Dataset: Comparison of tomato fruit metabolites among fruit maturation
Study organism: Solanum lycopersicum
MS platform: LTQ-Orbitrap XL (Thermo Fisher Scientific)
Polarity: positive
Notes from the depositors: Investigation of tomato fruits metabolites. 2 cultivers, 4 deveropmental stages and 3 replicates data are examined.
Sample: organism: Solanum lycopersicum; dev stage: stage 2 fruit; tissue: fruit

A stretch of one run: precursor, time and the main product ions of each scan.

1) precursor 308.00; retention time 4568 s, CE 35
|MZ|I(rel)|
|---:|---:|
|174.88|3|
|179.92|2|
|201.83|17|
|207.97|5|
|209.05|5|
|243.94|54|
|245.06|7|
|265.83|43|
|279.90|94|
|290.04|7|
|307.90|100|

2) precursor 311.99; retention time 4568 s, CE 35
|MZ|I(rel)|
|---:|---:|
|113.85|3|
|176.67|3|
|203.92|13|
|205.89|5|
|209.96|3|
|211.09|4|
|246.00|30|
|247.00|8|
|247.90|15|
|248.90|4|
|252.08|2|
|269.91|39|
|270.99|2|
|283.88|100|
|293.95|14|
|294.98|5|
|311.93|85|

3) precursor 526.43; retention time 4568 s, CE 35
|MZ|I(rel)|
|---:|---:|
|327.10|100|
|509.00|51|

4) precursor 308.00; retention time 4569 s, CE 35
|MZ|I(rel)|
|---:|---:|
|174.81|3|
|201.85|15|
|207.91|5|
|208.99|5|
|243.89|56|
|244.95|10|
|265.84|44|
|279.98|100|
|280.96|2|
|289.50|3|
|290.12|9|
|308.01|96|

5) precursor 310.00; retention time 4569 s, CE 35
|MZ|I(rel)|
|---:|---:|
|201.93|3|
|203.91|10|
|209.02|3|
|210.00|2|
|243.93|16|
|245.25|5|
|245.89|36|
|247.02|6|
|267.82|42|
|281.86|100|
|292.03|4|
|309.89|93|

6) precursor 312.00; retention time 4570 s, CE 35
|MZ|I(rel)|
|---:|---:|
|113.86|3|
|203.90|5|
|205.92|5|
|209.03|3|
|210.04|3|
|210.99|3|
|245.95|32|
|246.82|3|
|247.97|19|
|249.03|3|
|265.99|4|
|266.96|3|
|269.77|44|
|283.94|100|
|294.03|13|
|295.13|4|
|311.93|87|

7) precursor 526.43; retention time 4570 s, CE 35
|MZ|I(rel)|
|---:|---:|
|327.09|100|
|509.06|58|

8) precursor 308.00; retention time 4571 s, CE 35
|MZ|I(rel)|
|---:|---:|
|174.84|3|
|201.83|15|
|208.00|4|
|209.04|4|
|243.91|59|
|244.95|6|
|265.79|45|
|279.87|100|
|290.08|7|
|307.90|98|

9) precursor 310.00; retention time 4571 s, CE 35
|MZ|I(rel)|
|---:|---:|
|201.97|5|
|203.88|9|
|207.91|2|
|208.97|3|
|211.00|2|
|243.98|16|
|245.09|3|
|245.95|38|
|246.93|5|
|267.88|40|
|281.94|100|
|292.01|4|
|309.89|92|

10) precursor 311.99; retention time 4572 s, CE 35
|MZ|I(rel)|
|---:|---:|
|113.97|4|
|176.91|4|
|203.90|9|
|205.91|6|
|210.12|5|
|211.05|5|
|245.93|38|
|247.04|6|
|248.03|16|
|248.82|4|
|266.06|3|
|269.85|39|
|270.97|3|
|283.36|3|
|283.99|100|
|293.99|10|
|295.05|4|
|311.95|91|

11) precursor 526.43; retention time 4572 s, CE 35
|MZ|I(rel)|
|---:|---:|
|327.09|100|
|508.94|63|

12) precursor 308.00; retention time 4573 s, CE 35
|MZ|I(rel)|
|---:|---:|
|174.99|3|
|201.88|14|
|207.95|3|
|208.97|4|
|243.96|57|
|245.00|8|
|265.86|46|
|279.92|100|
|281.00|2|
|290.04|7|
|307.91|100|

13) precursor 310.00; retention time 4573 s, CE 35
|MZ|I(rel)|
|---:|---:|
|201.85|4|
|203.83|9|
|209.00|3|
|243.96|18|
|245.93|41|
|246.97|5|
|267.89|39|
|281.93|100|
|292.32|3|
|309.87|98|

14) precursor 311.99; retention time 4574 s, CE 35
|MZ|I(rel)|
|---:|---:|
|113.94|2|
|122.95|3|
|177.09|3|
|203.96|11|
|205.94|5|
|209.93|7|
|245.90|38|
|247.02|7|
|247.95|15|
|252.18|2|
|265.93|3|
|269.79|40|
|270.96|4|
|283.88|100|
|284.87|3|
|294.08|14|
|294.94|6|
|311.91|99|

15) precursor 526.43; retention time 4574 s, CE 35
|MZ|I(rel)|
|---:|---:|
|327.08|100|
|414.26|2|
|508.95|61|

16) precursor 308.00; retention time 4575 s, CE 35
|MZ|I(rel)|
|---:|---:|
|174.81|3|
|201.91|14|
|207.99|4|
|209.03|5|
|243.96|61|
|245.03|9|
|265.79|45|
|279.85|100|
|280.90|2|
|290.02|7|
|307.90|98|

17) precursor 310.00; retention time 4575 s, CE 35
|MZ|I(rel)|
|---:|---:|
|176.71|2|
|201.95|7|
|203.83|9|
|207.95|4|
|209.11|3|
|209.93|2|
|243.88|17|
|245.89|39|
|247.01|5|
|267.86|42|
|281.88|100|
|291.69|3|
|292.29|2|
|309.91|99|

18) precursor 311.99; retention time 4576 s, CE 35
|MZ|I(rel)|
|---:|---:|
|203.92|16|
|205.99|5|
|207.93|2|
|209.82|3|
|211.05|4|
|245.92|38|
|246.79|5|
|248.02|16|
|248.91|3|
|267.07|3|
|269.92|41|
|276.22|4|
|281.76|2|
|283.96|100|
|294.08|20|
|295.07|4|
|311.99|95|

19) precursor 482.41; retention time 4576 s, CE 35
|MZ|I(rel)|
|---:|---:|
|283.11|78|
|464.49|17|
|465.16|100|

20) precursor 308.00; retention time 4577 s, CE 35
|MZ|I(rel)|
|---:|---:|
|174.89|4|
|201.92|16|
|208.03|5|
|209.06|5|
|243.93|61|
|245.09|9|
|265.89|42|
|279.94|100|
|280.89|3|
|290.08|6|
|291.06|2|
|307.93|95|

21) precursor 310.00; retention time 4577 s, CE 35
|MZ|I(rel)|
|---:|---:|
|176.89|2|
|201.89|4|
|203.90|9|
|209.04|3|
|210.02|2|
|211.02|2|
|243.94|17|
|244.98|3|
|245.98|38|
|246.94|4|
|267.91|44|
|281.90|100|
|292.06|5|
|309.88|88|

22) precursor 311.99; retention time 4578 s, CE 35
|MZ|I(rel)|
|---:|---:|
|203.84|10|
|205.87|5|
|207.84|3|
|209.92|4|
|245.89|36|
|247.00|11|
|247.93|27|
|248.96|4|
|254.01|3|
|266.12|4|
|269.83|44|
|271.10|2|
|276.12|3|
|283.89|100|
|294.00|15|
|295.10|5|
|312.00|90|

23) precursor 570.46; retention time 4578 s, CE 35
|MZ|I(rel)|
|---:|---:|
|177.12|2|
|371.10|100|
|541.40|16|
|553.02|36|

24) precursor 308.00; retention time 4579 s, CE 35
|MZ|I(rel)|
|---:|---:|
|174.95|4|
|201.84|15|
|208.16|4|
|209.05|3|
|243.96|58|
|245.02|7|
|265.87|47|
|279.92|100|
|281.03|2|
|290.03|6|
|307.94|99|

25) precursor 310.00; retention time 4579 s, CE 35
|MZ|I(rel)|
|---:|---:|
|201.96|4|
|203.86|9|
|208.03|3|
|209.02|3|
|243.95|18|
|245.84|41|
|246.97|3|
|267.81|45|
|281.83|95|
|292.09|5|
|309.88|100|

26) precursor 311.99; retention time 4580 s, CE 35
|MZ|I(rel)|
|---:|---:|
|114.03|4|
|176.95|2|
|203.78|7|
|205.66|2|
|246.00|32|
|247.06|7|
|247.98|19|
|248.92|3|
|253.91|3|
|269.87|38|
|270.68|3|
|276.07|3|
|283.86|100|
|294.09|13|
|295.02|7|
|311.98|69|

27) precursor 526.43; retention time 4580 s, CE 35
|MZ|I(rel)|
|---:|---:|
|327.16|100|
|414.03|2|
|508.95|53|

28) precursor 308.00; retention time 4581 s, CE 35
|MZ|I(rel)|
|---:|---:|
|174.94|3|
|179.86|2|
|201.83|15|
|207.99|5|
|209.02|6|
|243.96|58|
|244.98|6|
|265.85|40|
|279.91|100|
|290.01|6|
|307.91|87|

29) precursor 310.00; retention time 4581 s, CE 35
|MZ|I(rel)|
|---:|---:|
|201.92|5|
|203.96|11|
|207.98|2|
|209.06|3|
|210.12|2|
|244.01|20|
|245.30|4|
|245.97|34|
|246.96|5|
|267.93|40|
|281.87|100|
|292.15|4|
|309.93|91|

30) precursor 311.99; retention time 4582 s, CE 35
|MZ|I(rel)|
|---:|---:|
|155.92|3|
|176.88|2|
|203.91|8|
|206.00|3|
|245.91|30|
|246.94|6|
|247.95|15|
|249.06|3|
|266.88|3|
|269.83|48|
|283.89|100|
|284.96|3|
|294.11|10|
|295.01|5|
|303.12|2|
|311.91|76|

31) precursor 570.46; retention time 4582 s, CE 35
|MZ|I(rel)|
|---:|---:|
|176.96|2|
|371.18|100|
|506.33|2|
|541.28|11|
|542.06|10|
|552.51|6|
|553.21|27|

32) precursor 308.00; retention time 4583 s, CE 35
|MZ|I(rel)|
|---:|---:|
|174.88|2|
|201.86|15|
|208.02|5|
|208.97|5|
|243.94|60|
|244.90|7|
|265.85|44|
|279.88|91|
|280.83|2|
|290.11|7|
|307.94|100|

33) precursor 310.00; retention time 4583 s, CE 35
|MZ|I(rel)|
|---:|---:|
|201.92|4|
|203.86|11|
|207.93|2|
|208.98|3|
|244.02|17|
|244.93|3|
|245.88|40|
|247.04|4|
|267.79|39|
|281.92|100|
|291.98|5|
|309.89|97|

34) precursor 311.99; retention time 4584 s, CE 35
|MZ|I(rel)|
|---:|---:|
|113.79|3|
|178.56|3|
|203.87|8|
|205.74|6|
|210.18|2|
|210.95|3|
|213.10|4|
|242.00|3|
|245.92|32|
|247.93|12|
|248.96|4|
|253.12|2|
|269.86|37|
|270.87|2|
|283.86|100|
|294.02|14|
|295.10|4|
|311.95|83|

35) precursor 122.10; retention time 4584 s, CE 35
|MZ|I(rel)|
|---:|---:|
|100.98|1|
|121.90|100|

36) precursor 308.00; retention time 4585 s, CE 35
|MZ|I(rel)|
|---:|---:|
|174.88|3|
|201.93|14|
|207.86|3|
|208.90|4|
|243.89|62|
|244.94|10|
|265.83|42|
|279.87|100|
|280.98|2|
|290.02|9|
|307.94|100|

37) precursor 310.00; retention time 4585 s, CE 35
|MZ|I(rel)|
|---:|---:|
|201.90|5|
|203.85|9|
|207.91|3|
|208.92|2|
|243.89|20|
|245.24|5|
|245.95|34|
|247.07|3|
|267.81|40|
|281.90|100|
|292.05|5|
|309.87|91|

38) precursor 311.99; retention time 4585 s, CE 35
|MZ|I(rel)|
|---:|---:|
|203.92|7|
|205.84|3|
|207.97|2|
|210.12|2|
|210.87|3|
|245.90|27|
|247.03|5|
|248.00|17|
|249.00|3|
|269.88|36|
|276.13|3|
|283.87|100|
|294.01|16|
|294.91|6|
|311.95|76|

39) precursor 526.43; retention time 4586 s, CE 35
|MZ|I(rel)|
|---:|---:|
|327.10|100|
|508.38|5|
|509.05|52|

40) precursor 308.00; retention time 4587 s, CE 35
|MZ|I(rel)|
|---:|---:|
|174.94|3|
|201.97|16|
|208.18|4|
|209.03|5|
|243.97|56|
|245.02|9|
|265.83|43|
|279.92|98|
|290.08|8|
|307.88|100|

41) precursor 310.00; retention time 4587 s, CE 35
|MZ|I(rel)|
|---:|---:|
|201.85|4|
|203.82|11|
|207.89|3|
|209.02|3|
|243.96|20|
|244.86|2|
|245.90|39|
|246.99|7|
|267.89|45|
|281.87|100|
|292.16|4|
|309.91|99|

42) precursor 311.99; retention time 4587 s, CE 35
|MZ|I(rel)|
|---:|---:|
|113.88|3|
|196.69|3|
|203.91|9|
|209.89|3|
|210.93|5|
|245.90|35|
|246.98|4|
|248.00|16|
|248.87|4|
|254.07|2|
|269.82|34|
|270.76|4|
|281.08|2|
|283.82|100|
|285.06|3|
|294.02|18|
|295.01|2|
|311.99|77|

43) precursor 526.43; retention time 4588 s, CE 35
|MZ|I(rel)|
|---:|---:|
|327.09|100|
|508.46|9|
|509.06|44|

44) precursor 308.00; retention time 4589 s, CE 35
|MZ|I(rel)|
|---:|---:|
|179.91|2|
|201.90|15|
|207.94|5|
|209.06|5|
|243.93|55|
|245.04|8|
|265.80|37|
|279.93|97|
|281.04|2|
|290.02|7|
|307.91|100|

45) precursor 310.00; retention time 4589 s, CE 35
|MZ|I(rel)|
|---:|---:|
|201.85|4|
|203.92|9|
|208.97|2|
|244.04|19|
|244.93|3|
|245.95|41|
|247.07|6|
|267.88|43|
|281.94|100|
|291.97|4|
|309.88|100|

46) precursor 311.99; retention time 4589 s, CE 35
|MZ|I(rel)|
|---:|---:|
|203.85|10|
|205.84|5|
|209.97|3|
|210.86|3|
|226.93|2|
|245.88|39|
|247.13|7|
|247.94|12|
|248.99|4|
|266.13|3|
|269.84|41|
|270.90|3|
|276.08|3|
|283.87|100|
|284.85|3|
|294.08|13|
|295.02|6|
|311.95|94|

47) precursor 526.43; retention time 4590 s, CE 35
|MZ|I(rel)|
|---:|---:|
|327.20|100|
|508.95|54|

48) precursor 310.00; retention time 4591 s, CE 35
|MZ|I(rel)|
|---:|---:|
|201.99|5|
|203.80|9|
|207.93|3|
|208.93|4|
|243.96|15|
|245.03|3|
|245.97|32|
|247.07|5|
|267.83|42|
|281.90|100|
|292.15|5|
|309.85|93|

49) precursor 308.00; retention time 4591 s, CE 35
|MZ|I(rel)|
|---:|---:|
|174.98|4|
|201.91|19|
|208.09|4|
|208.93|5|
|243.93|63|
|244.99|7|
|265.82|52|
|279.91|100|
|281.01|2|
|290.10|7|
|307.92|100|

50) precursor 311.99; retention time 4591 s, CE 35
|MZ|I(rel)|
|---:|---:|
|203.91|6|
|205.90|6|
|210.03|5|
|211.01|3|
|245.89|36|
|247.08|6|
|248.00|15|
|248.86|3|
|252.09|3|
|265.94|4|
|266.88|3|
|269.80|37|
|270.78|3|
|283.96|99|
|284.93|2|
|294.06|15|
|295.04|5|
|311.97|100|

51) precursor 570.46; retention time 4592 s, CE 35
|MZ|I(rel)|
|---:|---:|
|264.98|2|
|371.13|100|
|541.50|18|
|542.43|3|
|552.98|33|

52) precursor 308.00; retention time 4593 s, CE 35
|MZ|I(rel)|
|---:|---:|
|174.90|3|
|201.88|14|
|208.03|7|
|209.06|5|
|243.93|55|
|244.98|8|
|265.86|47|
|279.92|100|
|280.95|2|
|290.11|9|
|307.95|100|

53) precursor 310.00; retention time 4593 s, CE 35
|MZ|I(rel)|
|---:|---:|
|201.97|6|
|203.94|12|
|207.99|2|
|209.03|2|
|239.81|2|
|243.95|19|
|245.82|37|
|247.04|4|
|267.83|45|
|281.89|97|
|292.02|5|
|309.94|100|

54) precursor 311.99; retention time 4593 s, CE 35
|MZ|I(rel)|
|---:|---:|
|114.01|3|
|168.05|2|
|203.76|7|
|205.86|3|
|209.80|5|
|211.15|4|
|226.96|2|
|245.97|28|
|247.07|9|
|247.89|17|
|248.97|3|
|269.87|41|
|283.86|100|
|284.91|2|
|294.12|12|
|295.08|3|
|303.13|3|
|312.02|75|

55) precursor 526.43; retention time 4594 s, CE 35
|MZ|I(rel)|
|---:|---:|
|327.10|100|
|414.19|2|
|508.31|5|
|508.98|56|

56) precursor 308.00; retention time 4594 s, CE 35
|MZ|I(rel)|
|---:|---:|
|174.94|3|
|201.88|17|
|207.96|6|
|208.99|4|
|243.92|56|
|244.99|8|
|265.81|41|
|279.88|100|
|281.01|3|
|290.08|5|
|307.93|86|

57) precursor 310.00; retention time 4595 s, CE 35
|MZ|I(rel)|
|---:|---:|
|176.98|3|
|201.86|6|
|203.88|9|
|208.02|4|
|208.94|4|
|211.06|2|
|244.03|20|
|245.85|38|
|247.01|6|
|267.87|43|
|281.90|100|
|292.12|4|
|309.91|100|

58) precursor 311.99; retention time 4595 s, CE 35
|MZ|I(rel)|
|---:|---:|
|178.85|2|
|203.93|8|
|205.79|6|
|207.97|2|
|209.99|2|
|211.00|5|
|226.54|2|
|246.01|33|
|247.09|5|
|247.92|13|
|249.06|3|
|253.99|4|
|269.86|38|
|283.91|100|
|284.85|2|
|293.99|12|
|294.99|5|
|311.94|80|

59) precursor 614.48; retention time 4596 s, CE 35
|MZ|I(rel)|
|---:|---:|
|415.16|100|
|448.25|5|
|449.09|7|
|596.48|5|
|597.14|19|

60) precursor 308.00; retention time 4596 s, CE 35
|MZ|I(rel)|
|---:|---:|
|179.96|2|
|201.99|13|
|207.96|4|
|208.98|4|
|243.97|57|
|244.92|8|
|265.82|44|
|279.86|100|
|280.92|3|
|290.08|8|
|307.96|98|

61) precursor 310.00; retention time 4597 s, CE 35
|MZ|I(rel)|
|---:|---:|
|176.85|3|
|201.84|6|
|203.87|8|
|207.90|3|
|208.96|3|
|243.92|18|
|245.06|3|
|245.92|38|
|247.03|5|
|267.80|40|
|281.95|100|
|292.21|3|
|309.86|98|

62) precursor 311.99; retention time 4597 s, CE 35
|MZ|I(rel)|
|---:|---:|
|113.83|3|
|176.89|3|
|203.93|10|
|205.89|7|
|238.12|2|
|245.96|41|
|247.12|4|
|247.89|14|
|265.92|2|
|269.91|42|
|283.89|100|
|293.56|2|
|294.16|9|
|295.03|7|
|311.94|93|

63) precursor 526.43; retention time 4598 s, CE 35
|MZ|I(rel)|
|---:|---:|
|327.18|100|
|508.98|55|

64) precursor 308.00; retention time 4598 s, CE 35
|MZ|I(rel)|
|---:|---:|
|174.94|2|
|201.92|14|
|207.93|3|
|209.03|4|
|243.90|57|
|245.08|6|
|265.92|39|
|279.92|100|
|280.81|2|
|290.08|5|
|307.93|91|

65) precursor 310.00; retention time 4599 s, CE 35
|MZ|I(rel)|
|---:|---:|
|201.94|6|
|203.83|11|
|208.20|3|
|209.01|2|
|210.00|3|
|243.87|18|
|245.99|38|
|247.11|5|
|267.85|43|
|281.92|100|
|292.10|4|
|309.91|97|

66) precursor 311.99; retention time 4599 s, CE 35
|MZ|I(rel)|
|---:|---:|
|176.95|3|
|203.77|7|
|205.96|5|
|208.89|2|
|241.87|2|
|245.91|33|
|246.85|6|
|247.87|20|
|269.84|49|
|270.92|5|
|276.24|2|
|283.92|100|
|294.06|12|
|294.98|3|
|311.92|83|

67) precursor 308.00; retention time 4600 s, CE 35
|MZ|I(rel)|
|---:|---:|
|174.82|3|
|201.82|16|
|207.95|4|
|208.99|5|
|243.88|55|
|244.99|9|
|265.83|41|
|279.85|95|
|280.97|3|
|290.13|5|
|307.90|100|

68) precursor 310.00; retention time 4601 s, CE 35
|MZ|I(rel)|
|---:|---:|
|177.00|2|
|201.90|5|
|203.82|11|
|207.99|3|
|208.96|3|
|243.95|17|
|244.92|3|
|245.95|36|
|247.03|4|
|267.93|47|
|281.92|100|
|292.12|3|
|309.91|97|

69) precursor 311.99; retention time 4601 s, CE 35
|MZ|I(rel)|
|---:|---:|
|182.09|2|
|203.88|6|
|205.91|6|
|208.97|2|
|209.96|4|
|245.97|33|
|246.90|7|
|248.00|19|
|248.91|2|
|254.16|2|
|269.79|44|
|276.01|4|
|283.91|100|
|294.07|14|
|294.93|5|
|311.97|71|

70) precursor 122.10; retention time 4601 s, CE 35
|MZ|I(rel)|
|---:|---:|
|113.34|1|
|121.86|100|

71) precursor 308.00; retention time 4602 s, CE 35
|MZ|I(rel)|
|---:|---:|
|174.87|4|
|201.85|17|
|207.95|4|
|209.04|6|
|243.93|54|
|245.03|7|
|265.79|44|
|279.84|99|
|280.94|3|
|290.19|7|
|307.92|100|

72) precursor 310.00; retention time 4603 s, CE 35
|MZ|I(rel)|
|---:|---:|
|201.87|5|
|203.94|9|
|207.93|3|
|209.02|3|
|243.91|18|
|245.08|2|
|245.93|39|
|247.03|6|
|267.82|43|
|281.89|100|
|292.03|3|
|309.87|96|

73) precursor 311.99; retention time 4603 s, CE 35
|MZ|I(rel)|
|---:|---:|
|203.83|7|
|205.95|5|
|207.96|2|
|209.07|2|
|209.97|3|
|211.09|4|
|226.90|3|
|245.90|46|
|247.00|9|
|248.03|19|
|249.01|3|
|269.80|40|
|283.90|100|
|284.95|4|
|293.40|2|
|294.10|17|
|295.06|8|
|311.90|89|

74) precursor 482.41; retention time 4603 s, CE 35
|MZ|I(rel)|
|---:|---:|
|283.10|73|
|464.95|100|
